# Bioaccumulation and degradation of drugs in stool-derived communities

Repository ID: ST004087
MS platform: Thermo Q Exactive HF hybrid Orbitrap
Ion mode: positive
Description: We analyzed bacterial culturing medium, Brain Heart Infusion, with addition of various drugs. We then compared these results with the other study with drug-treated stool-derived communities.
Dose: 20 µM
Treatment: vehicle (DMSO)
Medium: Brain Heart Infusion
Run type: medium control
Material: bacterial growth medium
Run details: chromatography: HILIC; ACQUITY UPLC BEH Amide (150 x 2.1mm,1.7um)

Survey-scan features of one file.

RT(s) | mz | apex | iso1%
173 | 589.2827 | 1.1e6 | -
173 | 489.2305 | 8.2e5 | -
173 | 460.2752 | 6.7e5 | -
173 | 224.1394 | 6.2e5 | -
173 | 349.1903 | 6.2e5 | -
173 | 318.2028 | 6.2e5 | -
173 | 499.2989 | 6.0e5 | -
173 | 68.5460 | 5.5e5 | -
173 | 61.5446 | 5.5e5 | -
173 | 421.1928 | 5.4e5 | -
173 | 250.1655 | 5.1e5 | -
173 | 372.1879 | 5.1e5 | -
173 | 272.1969 | 5.0e5 | -
173 | 612.3713 | 4.8e5 | -
173 | 61.5456 | 4.4e5 | -
173 | 407.2057 | 4.2e5 | -
173 | 515.3184 | 4.0e5 | -
173 | 608.2961 | 3.5e5 | -
174 | 679.3526 | 4.1e6 | 37
174 | 331.2089 | 4.0e6 | -
174 | 180.0866 | 2.4e6 | -
174 | 360.6873 | 2.2e6 | 40
174 | 345.1768 | 1.9e6 | 17
174 | 462.2194 | 1.2e6 | 26
174 | 413.7629 | 1.2e6 | -
174 | 546.2402 | 1.2e6 | 35
174 | 225.1235 | 1.0e6 | -
174 | 476.1613 | 9.7e5 | -
174 | 412.2191 | 8.7e5 | -
174 | 764.3653 | 8.3e5 | -
174 | 521.2765 | 7.7e5 | 62
174 | 489.2762 | 7.0e5 | -
174 | 386.2037 | 5.9e5 | -
174 | 474.2673 | 5.5e5 | -
174 | 275.1346 | 5.2e5 | -
174 | 318.6772 | 5.1e5 | -
174 | 370.1721 | 5.0e5 | -
174 | 547.2908 | 4.6e5 | -
174 | 263.6347 | 4.6e5 | -
174 | 728.6960 | 4.5e5 | 89
